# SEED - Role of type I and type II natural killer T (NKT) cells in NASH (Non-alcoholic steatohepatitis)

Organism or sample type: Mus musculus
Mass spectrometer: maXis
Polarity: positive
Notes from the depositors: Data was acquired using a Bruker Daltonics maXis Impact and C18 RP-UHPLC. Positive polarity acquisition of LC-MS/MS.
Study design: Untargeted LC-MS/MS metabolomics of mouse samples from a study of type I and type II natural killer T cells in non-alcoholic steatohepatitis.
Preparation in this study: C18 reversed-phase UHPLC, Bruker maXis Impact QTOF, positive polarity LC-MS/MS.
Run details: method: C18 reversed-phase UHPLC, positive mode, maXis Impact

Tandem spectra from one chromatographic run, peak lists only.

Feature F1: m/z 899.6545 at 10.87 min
87.0463 : 100
203.1318 : 39
899.6484 : 27
200.1284 : 22
117.0938 : 18
261.1743 : 17
145.0890 : 14
229.1500 : 14
896.9774 : 13
175.1377 : 12
233.1835 : 11
226.9596 : 11
417.2524 : 10
475.2979 : 10
88.0501 : 8
258.1689 : 8
158.9678 : 7
341.2039 : 7
896.6494 : 7
157.1296 : 7
319.2234 : 7
399.2480 : 7
533.3441 : 7
815.5709 : 7
707.4768 : 6
592.5479 : 6
309.2905 : 6

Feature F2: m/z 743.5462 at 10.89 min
467.3217 : 100
87.0463 : 86
563.3901 : 83
117.0924 : 75
447.3057 : 74
737.5220 : 73
409.2776 : 72
621.4310 : 69
389.2636 : 57
505.3506 : 54
438.8033 : 54
157.1281 : 53
738.5270 : 53
186.1289 : 48
679.4812 : 47
157.1092 : 46
496.8544 : 46
216.9280 : 45
438.2995 : 44
175.1341 : 42
496.3518 : 41
351.2397 : 41
203.1329 : 39
742.0153 : 39
313.2120 : 39
99.0821 : 38
525.3594 : 37
200.9581 : 36
554.3798 : 35
81.0333 : 35
115.0787 : 34
331.2169 : 34
583.4073 : 33
226.9583 : 32
233.1839 : 32
291.2255 : 30

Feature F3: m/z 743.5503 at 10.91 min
409.2795 : 100
438.2995 : 88
389.2609 : 77
175.1379 : 71
505.3416 : 71
621.4333 : 65
467.3226 : 63
380.2540 : 63
117.0957 : 61
87.0456 : 59
737.5275 : 58
679.4844 : 55
554.3895 : 50
496.3435 : 49
447.2995 : 49
438.8045 : 47
496.8444 : 47
563.3893 : 46
186.1292 : 38
233.1820 : 35
525.3586 : 35
612.4338 : 34
99.0834 : 33
429.2946 : 33
410.2829 : 32
525.8656 : 31
226.9600 : 30
741.5201 : 30
409.7792 : 29
467.8235 : 28
371.2445 : 27
291.2201 : 27
215.1562 : 27
313.2086 : 26
115.0786 : 25

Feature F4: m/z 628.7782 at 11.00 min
628.7778 : 100
616.4904 : 17
226.9557 : 12
158.9677 : 10
621.4362 : 10
625.4204 : 7
389.2610 : 6
617.4986 : 6
563.3865 : 6
505.3446 : 5
447.3108 : 5
90.9788 : 5
218.9237 : 4
355.0909 : 4
585.4128 : 4
409.2764 : 4
117.0934 : 4
196.9650 : 4
87.0468 : 3

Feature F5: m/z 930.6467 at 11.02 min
930.6454 : 100
87.0467 : 26
928.6646 : 11
203.1341 : 8
309.2842 : 8
928.1692 : 6
200.1290 : 6
261.1719 : 5
226.9579 : 4
81.0339 : 4
229.1472 : 4
175.1388 : 4
928.9972 : 4
310.2925 : 3
99.0827 : 3
258.1693 : 3
307.2721 : 3
341.2015 : 3
533.3533 : 2
352.9068 : 2
216.9290 : 2
417.2542 : 2
81.0759 : 2
319.2209 : 2
117.0933 : 2
233.1840 : 2

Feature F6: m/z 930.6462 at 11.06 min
930.6440 : 100
87.0464 : 17
203.1330 : 9
928.6719 : 8
928.1681 : 6
200.1248 : 6
309.2857 : 6
229.1470 : 5
261.1790 : 5
928.3221 : 4
226.9548 : 4
117.0924 : 3
145.0912 : 3
765.5174 : 3
287.1962 : 2
204.1341 : 2
929.0102 : 2
258.1718 : 2
533.3376 : 2
417.2594 : 2
233.1819 : 2
475.2991 : 2
905.2975 : 2
133.0904 : 2
313.2176 : 2
649.4269 : 2

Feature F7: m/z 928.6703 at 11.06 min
87.0464 : 100
309.2847 : 52
203.1319 : 48
261.1750 : 33
928.6661 : 31
117.0956 : 24
200.1264 : 23
145.0900 : 15
925.9995 : 13
175.1364 : 12
287.1951 : 12
420.8939 : 12
307.2667 : 10
229.1505 : 10
283.2720 : 9
310.2874 : 9
81.0334 : 9
226.9619 : 9
158.9693 : 9
258.1698 : 9
247.2485 : 8
925.6422 : 8
926.6682 : 8

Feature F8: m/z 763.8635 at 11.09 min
763.8644 : 100
87.0463 : 39
226.9566 : 34
200.1277 : 15
745.1977 : 14
203.1319 : 14
216.9270 : 12
158.9675 : 11
229.1482 : 11
727.4888 : 11
704.6227 : 9
88.0500 : 8
117.0933 : 8
499.3883 : 8
423.2782 : 7
352.9072 : 7
233.1847 : 6
258.1677 : 6
145.0897 : 6
744.8811 : 6
359.2126 : 5
591.3779 : 5
748.1821 : 5
316.2129 : 5
705.6403 : 5
261.1796 : 5
539.3611 : 5

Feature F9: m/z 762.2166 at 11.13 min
87.0468 : 100
226.9547 : 85
203.1319 : 57
216.9308 : 46
200.1268 : 42
261.1770 : 26
727.4907 : 23
157.1268 : 22
186.1307 : 20
145.0914 : 20
175.1329 : 20
229.1547 : 20
475.3117 : 19
394.2475 : 19
748.5287 : 19
233.1831 : 19
499.3963 : 18
533.3378 : 17
759.5143 : 15

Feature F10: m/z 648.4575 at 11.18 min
648.4560 : 100
646.4419 : 22
646.9478 : 16
226.9567 : 8
158.9684 : 7
117.0932 : 6
621.4296 : 6
99.0836 : 6
216.9317 : 6
447.3096 : 6
90.9811 : 5
186.1291 : 5
611.4130 : 5
646.3940 : 5
438.2981 : 4
175.1358 : 4
351.2352 : 4
467.3193 : 4

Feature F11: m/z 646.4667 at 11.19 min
447.3062 : 100
216.9247 : 93
226.9577 : 89
505.3417 : 77
87.0431 : 66
90.9770 : 65
371.2420 : 63
157.1267 : 62
467.3281 : 57
313.2145 : 51
632.1128 : 47

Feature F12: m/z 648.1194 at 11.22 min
648.1206 : 100
646.4463 : 18
158.9671 : 10
87.0448 : 8
216.9285 : 8
226.9550 : 8
505.3447 : 6
90.9770 : 6
621.4421 : 5
175.0376 : 5
389.2549 : 5
447.3040 : 5
233.1854 : 4
341.2007 : 4
331.2177 : 4
632.1146 : 4
313.2016 : 4
371.2472 : 4
467.3202 : 3

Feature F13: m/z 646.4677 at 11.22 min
632.1017 : 100
87.0447 : 86
505.3495 : 75
157.1265 : 73
438.2995 : 63
117.0927 : 56
175.1390 : 53
158.9654 : 46
467.3211 : 44
409.2780 : 41
90.9789 : 41
216.9306 : 39
389.2544 : 38
261.1748 : 35
218.9232 : 34

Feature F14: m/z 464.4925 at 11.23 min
464.4926 : 100
90.9788 : 52
158.9669 : 38
226.9568 : 21

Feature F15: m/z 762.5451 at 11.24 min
226.9567 : 100
87.0462 : 79
203.1332 : 47
216.9277 : 45
117.0938 : 30
467.8261 : 24
200.1272 : 23
145.0913 : 23
186.1321 : 22
233.1798 : 22
261.1759 : 21
707.4705 : 20
533.3500 : 18
158.9684 : 18
475.2990 : 17
218.9246 : 17
438.2989 : 16
90.9784 : 16
175.1347 : 16
759.5101 : 15
341.2056 : 15
692.6350 : 14
137.1085 : 14
389.2567 : 14
215.1552 : 14
591.3886 : 14
409.2832 : 13
525.3661 : 13
423.7766 : 13
157.1258 : 13
748.5239 : 13

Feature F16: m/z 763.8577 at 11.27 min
763.8622 : 100
226.9566 : 24
87.0450 : 12
117.0933 : 9
203.1308 : 8
175.1382 : 7
216.9281 : 6
475.3016 : 6
261.1756 : 5
352.9044 : 5
200.1238 : 5
380.2505 : 5
157.1250 : 5
409.2818 : 4
563.3828 : 4
554.3809 : 4
727.5003 : 4
218.9226 : 4
418.2542 : 4
452.2913 : 4
533.3389 : 3
351.2441 : 3
258.1742 : 3
417.2512 : 3
447.2981 : 3
158.9639 : 3
748.8512 : 3
467.8186 : 3
568.3774 : 3
748.2173 : 3
319.2071 : 3

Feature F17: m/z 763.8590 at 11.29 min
763.8625 : 100
226.9548 : 32
87.0457 : 28
200.1274 : 12
261.1761 : 7
417.2514 : 7
175.1339 : 7
158.9666 : 7
203.1302 : 7
157.1268 : 6
467.3235 : 6
707.4696 : 5
447.3035 : 5
216.9242 : 5
748.5362 : 5
496.3444 : 5
501.3407 : 5
737.5224 : 4
380.2596 : 4
90.9796 : 4
748.1976 : 4
371.2531 : 4
233.1781 : 4
475.2990 : 4
505.3471 : 4
588.3892 : 4
117.0918 : 4
352.8166 : 4
394.2521 : 4
319.2210 : 4
423.2737 : 4
429.2875 : 4
468.3262 : 4
258.1680 : 4
525.3589 : 3

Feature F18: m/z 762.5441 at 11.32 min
226.9584 : 100
87.0456 : 71
158.9684 : 47
117.0933 : 43
157.1238 : 43
200.1240 : 27
759.5099 : 25
409.2761 : 24
203.1302 : 23
216.9310 : 23
145.0905 : 22
525.8629 : 22
233.1780 : 21
621.4316 : 21
496.3440 : 20
525.3702 : 20
467.3187 : 20
583.4160 : 19
475.3005 : 18
679.4781 : 17
505.3485 : 17
727.4965 : 17
409.7833 : 17
533.3452 : 16
261.1730 : 16
591.3814 : 16
744.8580 : 15
417.2527 : 15
438.2990 : 14

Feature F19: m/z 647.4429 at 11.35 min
647.4429 : 100
447.3018 : 15
158.9672 : 11
226.9541 : 11
90.9768 : 8
621.4310 : 8
216.9249 : 8
380.2506 : 8
157.1266 : 6
467.3171 : 6
389.2585 : 5
645.5025 : 5
218.9256 : 5
597.9019 : 5
475.2969 : 5
87.0474 : 5
117.0938 : 5

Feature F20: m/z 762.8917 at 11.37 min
226.9553 : 100
87.0451 : 58
216.9287 : 33
447.3048 : 29
438.3033 : 27
748.5226 : 27
117.0932 : 26
203.1328 : 23
186.1257 : 20
233.1790 : 20
352.9034 : 18
496.3386 : 18
737.5043 : 17
525.3580 : 16
707.4711 : 16
467.3199 : 15
158.9681 : 15
218.9248 : 15
90.9771 : 14
389.2578 : 14
563.3947 : 14
727.4957 : 14
409.2709 : 14
475.3018 : 14
679.4864 : 13
525.8631 : 12
420.8988 : 12
505.3401 : 12

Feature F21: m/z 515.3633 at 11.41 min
515.3665 : 100
513.3856 : 12
133.0266 : 12
226.9545 : 8
158.9669 : 8
175.0368 : 6
469.3248 : 5

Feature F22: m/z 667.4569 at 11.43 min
667.4590 : 100
226.9552 : 70
158.9654 : 28
87.0461 : 28
90.9803 : 11
117.0929 : 9
203.1286 : 7
227.9551 : 6
362.9330 : 6
294.9454 : 6
409.2782 : 5
216.9260 : 5
665.4474 : 5
409.7766 : 5
298.9793 : 5

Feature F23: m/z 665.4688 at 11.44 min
226.9547 : 100
158.9678 : 77
87.0453 : 54
203.1296 : 18
652.7910 : 16
227.9576 : 14
233.1809 : 13
646.4487 : 12
200.1267 : 11
651.7872 : 11
99.0816 : 10
117.0891 : 10
662.9470 : 10
662.4758 : 10

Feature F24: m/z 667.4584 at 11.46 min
667.4589 : 100
226.9559 : 38
87.0459 : 26
158.9662 : 23
90.9785 : 12
203.1328 : 6
651.7833 : 5
319.2251 : 4
651.4504 : 4
545.3719 : 4
200.1266 : 4
652.1248 : 4
258.1653 : 4
255.1662 : 4
117.0939 : 4
399.2444 : 3
475.2895 : 3
591.3829 : 3
226.9272 : 3
362.9330 : 3

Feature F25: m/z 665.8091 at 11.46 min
226.9552 : 100
87.0451 : 40
158.9644 : 28
651.4409 : 17
417.2491 : 14
90.9798 : 13
651.7930 : 12
663.4792 : 10
359.2131 : 9
233.1801 : 8
117.0912 : 8
649.4147 : 7
475.3001 : 7
203.1280 : 7
533.3469 : 7
362.9219 : 7

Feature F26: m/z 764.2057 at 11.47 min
764.2053 : 100
226.9543 : 24
762.5201 : 17
409.2724 : 14
467.3165 : 11
438.3036 : 10
87.0442 : 10
525.3608 : 9
496.3312 : 8
737.5173 : 7
203.1330 : 7
216.9253 : 7
158.9653 : 7
727.4847 : 7
371.2498 : 7
380.2527 : 7
389.2535 : 6
409.7762 : 6
117.0940 : 5
505.3366 : 5
175.1380 : 5
679.4714 : 5
744.5131 : 5
563.3862 : 5
612.4162 : 4
621.4270 : 4
719.5038 : 4
727.9835 : 4
574.4023 : 4
90.9760 : 4
101.0984 : 4
99.0827 : 3
342.2291 : 3
186.1255 : 3
247.8349 : 3
233.1785 : 3

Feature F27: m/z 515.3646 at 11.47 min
515.3647 : 100
90.9776 : 14
226.9589 : 9
513.4041 : 8
175.0387 : 8
107.9685 : 8
158.9681 : 6
469.3239 : 6
243.9468 : 5

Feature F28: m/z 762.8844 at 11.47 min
226.9557 : 100
409.2774 : 53
216.9255 : 41
438.2954 : 32
380.2608 : 28
525.3547 : 27
467.3220 : 26
447.2977 : 26
389.2623 : 21
554.3826 : 21
87.0469 : 20
563.3835 : 20
621.4272 : 19
158.9657 : 19
679.4760 : 17
362.9355 : 17
727.4826 : 16
496.3408 : 15
525.8598 : 15
737.5251 : 15
380.7572 : 14
233.1727 : 14
186.1253 : 14
738.5208 : 14
351.2311 : 13
438.8003 : 13
728.4927 : 13
554.8736 : 13
157.1051 : 13
218.9235 : 13
496.8372 : 12
505.3460 : 12
468.3264 : 12
157.1265 : 12

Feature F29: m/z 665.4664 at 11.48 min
226.9557 : 100
158.9662 : 46
87.0458 : 41
90.9787 : 21
651.7863 : 15
651.4448 : 13
157.1036 : 10
203.1310 : 9
515.3324 : 8
652.1144 : 8
563.3932 : 8
663.4427 : 7
564.3932 : 7
200.1268 : 7
652.4624 : 6
117.0923 : 6
505.3366 : 6
545.3758 : 6
417.2486 : 6

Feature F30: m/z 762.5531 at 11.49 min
226.9557 : 100
157.1245 : 34
409.2741 : 33
505.3466 : 32
447.3046 : 32
467.3197 : 31
158.9662 : 30
496.8458 : 27
389.2581 : 25
216.9245 : 25
175.1371 : 24
342.2256 : 23
90.9786 : 23
563.3840 : 23
496.3388 : 23
467.8226 : 22
117.0923 : 21
525.3695 : 21
438.8053 : 20
87.0454 : 20
438.2955 : 20
186.1298 : 20
233.1782 : 19
737.5165 : 19
679.4771 : 18
99.0824 : 17
352.9030 : 17
420.8932 : 15
727.9976 : 14
380.2493 : 14
621.4293 : 13
215.1570 : 13
115.0772 : 13
409.7774 : 13
738.5508 : 13
